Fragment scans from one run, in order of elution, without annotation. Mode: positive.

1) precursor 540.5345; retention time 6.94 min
123.9436   97
221.0811   94
253.1384   76
257.2641   82
281.2964   431
282.2774   999
283.2770   304
285.1120   67
299.3038   410
300.2678   140
300.3107   285
309.1721   94
375.4005   67
519.5404   131
521.5538   97
537.4666   140
537.5403   550
538.4665   179
538.5373   334
538.6123   109
538.6896   121
540.5293   298

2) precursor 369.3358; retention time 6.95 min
83.0216   883
95.0830   536
97.1040   492
107.9624   434
109.1032   507
122.1027   463
135.1131   840
145.1022   449
147.1142   999
149.1290   492
161.1306   797
175.1452   536
179.1819   420
189.1651   681
193.1963   478
207.2070   463
215.1795   883
247.2459   362
261.2581   376
285.0092   348
285.2695   362
305.1945   434

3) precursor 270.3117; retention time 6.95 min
137.0515   50
156.0072   92
186.2239   157
268.2680   80
270.3146   999

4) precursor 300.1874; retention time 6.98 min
90.9750   600
144.1032   600
165.0591   732
195.1363   777
253.1912   999
282.2835   666
298.3021   710
298.3480   511

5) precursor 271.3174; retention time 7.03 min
187.2256   166
254.2496   230
256.2531   178
271.3165   999

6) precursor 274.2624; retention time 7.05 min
80.9483   684
244.8554   473
254.2957   999
255.2434   605

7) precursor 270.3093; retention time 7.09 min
114.9768   626
186.2195   417
195.1337   298
241.1664   402
254.2530   999

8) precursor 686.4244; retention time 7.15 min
115.9628   193
216.9193   211
248.1106   163
249.0789   144
281.0507   223
299.1389   144
431.0810   114
433.4095   217
633.1230   175
645.2139   132
647.3602   96
662.8619   108
666.4387   235
683.4196   138
683.6166   235
686.4337   999

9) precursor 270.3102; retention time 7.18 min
135.9723   77
159.9785   37
186.2229   119
217.1283   56
254.2470   56
270.3141   999

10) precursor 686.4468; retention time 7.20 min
253.9131   112
284.2644   92
337.1494   170
355.0693   78
358.7325   199
412.9579   155
429.0888   150
431.0842   78
441.2035   82
487.1064   141
640.0104   92
644.6051   150
683.4706   257
683.6334   136
684.1979   189
684.4553   121
684.5746   112
686.4403   999

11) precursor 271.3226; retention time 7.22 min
107.0855   358
184.8956   198
187.2285   226
207.1724   254
254.2521   962
256.2647   368
271.3192   999

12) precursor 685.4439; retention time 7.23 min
117.9618   58
149.0389   61
183.1037   63
215.1409   40
284.0214   49
359.0239   33
429.0944   65
535.1600   32
621.5921   32
642.0073   46
643.5878   35
660.9417   37
667.5482   51
682.3939   44
685.4368   999

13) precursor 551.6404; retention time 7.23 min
181.0787   543
216.9221   526
235.0362   456
281.2920   403
296.2972   824
298.3339   491
383.0749   753
407.3015   508
410.6541   333
471.3604   315
508.9652   333
548.6102   438
549.3051   999
549.4675   508

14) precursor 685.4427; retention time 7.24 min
209.8825   51
276.1381   32
289.2351   29
329.9165   30
343.0016   30
356.0726   26
360.0346   56
451.2165   41
678.8513   39
682.5283   41
682.7326   30
683.4462   63
683.5272   42
685.4370   999

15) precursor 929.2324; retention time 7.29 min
115.9600   118
177.8766   111
190.8996   101
223.0558   111
225.0444   173
227.0397   104
284.9984   121
298.0794   114
355.0699   464
356.0667   434
359.0273   144
371.0941   447
372.1067   604
373.0923   503
415.0345   170
429.0851   238
431.0933   127
445.1165   199
446.1110   183
448.1158   242
578.1130   104
929.2305   999

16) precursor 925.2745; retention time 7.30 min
149.0407   175
223.0639   162
281.0421   110
285.0062   106
297.0849   158
299.0612   167
341.0162   136
342.0181   116
343.0076   77
355.0688   455
356.0699   288
357.0819   173
371.1005   999
372.1042   337
373.1109   167
415.0543   91
429.0799   294
430.0875   164
431.0957   215
445.1204   786
798.2343   108
925.2721   154

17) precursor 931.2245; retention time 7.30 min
164.9650   55
297.0894   34
355.0702   79
357.0649   41
359.0579   39
360.0334   74
371.0985   39
372.1070   94
373.1018   130
429.0805   39
431.0743   53
432.0895   55
445.1161   67
447.1187   56
504.0897   48
599.2981   50
656.1458   56
699.5571   44
927.5952   39
928.7468   53
929.2263   999
931.2191   765

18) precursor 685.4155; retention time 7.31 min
226.2148   571
237.1014   857
265.0705   547
355.0586   761
357.9878   809
369.3569   666
382.9810   809
406.3029   809
420.3045   999
457.2755   547
537.9688   642
602.2922   833
613.5627   714
626.0425   452
641.9458   476
642.9628   547
682.5792   666
682.6716   547
683.4081   452

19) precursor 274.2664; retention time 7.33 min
106.0866   999
202.1194   764
213.9801   940
215.1441   882
216.1115   940
216.1486   911
233.1560   764
256.2523   558

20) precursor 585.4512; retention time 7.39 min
187.8990   76
221.0259   73
268.8158   52
283.2579   57
284.9166   93
329.9563   87
359.2062   87
425.0709   84
428.3208   71
472.3817   84
530.8615   65
541.0679   71
541.2611   54
582.3835   73
585.4478   999

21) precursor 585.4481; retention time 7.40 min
163.0040   84
227.1201   84
228.9511   90
257.9678   98
259.9247   87
264.8548   180
281.2506   119
293.1397   96
312.3041   93
323.9208   96
368.3976   93
379.9421   110
390.7997   122
395.2126   98
404.7531   84
523.7547   107
529.3948   125
544.9543   98
565.0591   110
582.3710   90
582.5530   148
585.4506   999

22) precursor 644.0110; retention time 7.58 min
153.8049   76
210.8766   76
224.9357   96
232.9217   120
251.8106   113
256.8835   103
281.8714   96
294.9046   76
313.8801   76
331.8410   133
338.8340   80
370.8081   136
377.6580   83
383.8234   90
458.1674   126
461.7988   120
478.2141   116
493.2179   136
569.6445   133
599.5564   110
618.7167   86
644.0060   999

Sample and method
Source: Homo sapiens
Instrument: maXis
Study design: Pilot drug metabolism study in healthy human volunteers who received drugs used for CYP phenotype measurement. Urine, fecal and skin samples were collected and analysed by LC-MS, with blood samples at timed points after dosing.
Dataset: DrugMetabolism
